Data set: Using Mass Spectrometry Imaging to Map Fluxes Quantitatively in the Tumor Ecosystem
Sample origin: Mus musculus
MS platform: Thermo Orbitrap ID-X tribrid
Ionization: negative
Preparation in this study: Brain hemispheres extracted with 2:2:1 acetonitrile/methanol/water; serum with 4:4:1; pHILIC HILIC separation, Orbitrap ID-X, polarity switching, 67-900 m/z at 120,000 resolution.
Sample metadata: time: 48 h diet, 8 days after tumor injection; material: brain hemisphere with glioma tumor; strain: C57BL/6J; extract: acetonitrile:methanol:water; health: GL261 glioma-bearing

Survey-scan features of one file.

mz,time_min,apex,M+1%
608.884,10.20,3.5e3,-
93.001,10.23,3.5e4,-
118.999,10.23,2.9e3,-
96.009,10.23,2.3e3,-
94.001,10.23,1.9e3,-
179.056,10.23,1.9e3,-
194.905,10.26,2.1e4,-
158.950,10.26,5.8e3,-
99.926,10.26,4.2e3,-
75.009,10.26,4.0e3,-
88.988,10.26,3.9e3,-
91.040,10.26,3.3e3,-
482.845,10.26,2.2e3,36
92.022,10.29,8.0e3,-
195.906,10.29,7.0e3,-
272.883,10.29,6.4e3,-
274.877,10.29,2.7e3,-
116.072,10.29,2.4e3,-
388.876,10.29,2.1e3,-
372.867,10.29,2.1e3,-
77.970,10.29,1.9e3,-
748.778,10.29,1.9e3,-
234.920,10.33,7.6e3,-
96.977,10.33,5.4e3,-
96.970,10.33,5.3e3,-
87.003,10.33,3.3e3,-
80.965,10.33,3.2e3,-
114.934,10.33,3.2e3,-
192.911,10.33,2.1e3,-
179.056,10.33,2.0e3,-
166.054,10.36,7.2e3,-
90.028,10.36,5.2e3,-
281.340,10.36,5.2e3,-
172.958,10.36,4.5e3,-
334.812,10.36,2.8e3,-
245.879,10.36,2.5e3,-
351.311,10.36,2.4e3,-
334.849,10.36,2.3e3,-
85.030,10.39,4.4e3,-
115.040,10.39,1.9e3,-
294.890,10.42,7.5e3,-
570.849,10.42,6.2e3,-
157.123,10.42,5.7e3,-
90.971,10.42,4.4e3,-
91.040,10.42,3.3e3,-
390.878,10.42,2.6e3,-
236.928,10.42,2.2e3,-
91.031,10.46,4.0e3,-
117.019,10.46,2.5e3,-
162.982,10.46,2.3e3,-
124.040,10.46,2.0e3,-
175.960,10.49,8.9e3,-
96.009,10.49,2.4e3,-
100.986,10.52,6.1e3,-
256.906,10.52,5.5e3,-
88.988,10.52,3.3e3,-
195.033,10.52,2.4e3,-
135.045,10.52,1.9e3,-
312.901,10.55,1.2e4,-
123.902,10.55,9.6e3,-
166.054,10.55,7.1e3,-
238.892,10.55,5.2e3,-
125.900,10.55,4.1e3,-
125.899,10.55,3.7e3,-
75.009,10.55,3.5e3,-
111.020,10.55,2.0e3,-
93.001,10.59,3.5e4,-
133.014,10.59,6.7e3,-
91.040,10.59,3.2e3,-
80.965,10.59,2.7e3,-
116.072,10.59,2.3e3,-
134.047,10.62,4.6e3,-
436.841,10.62,2.8e3,-
74.025,10.62,2.8e3,-
195.033,10.62,2.2e3,-
234.920,10.68,9.1e3,-
724.831,10.68,3.4e3,-
350.914,10.72,1.4e4,-
92.034,10.72,6.2e3,-
102.056,10.72,3.1e3,-
100.986,10.75,7.4e3,-
157.123,10.75,4.4e3,-
91.031,10.75,4.1e3,-
111.020,10.75,2.0e3,-
93.001,10.78,3.3e4,-
92.022,10.78,7.4e3,-
98.025,10.78,4.9e3,-
99.020,10.78,3.7e3,-
746.806,10.78,2.0e3,-
196.926,10.78,1.9e3,-
175.960,10.81,8.6e3,-
133.014,10.81,6.6e3,-
99.926,10.81,5.5e3,-
130.087,10.81,3.7e3,-
91.040,10.81,3.2e3,-
74.025,10.81,3.0e3,-
192.023,10.81,2.3e3,-
91.021,10.85,1.9e4,-
173.494,10.85,5.0e3,-
96.960,10.85,4.4e3,-
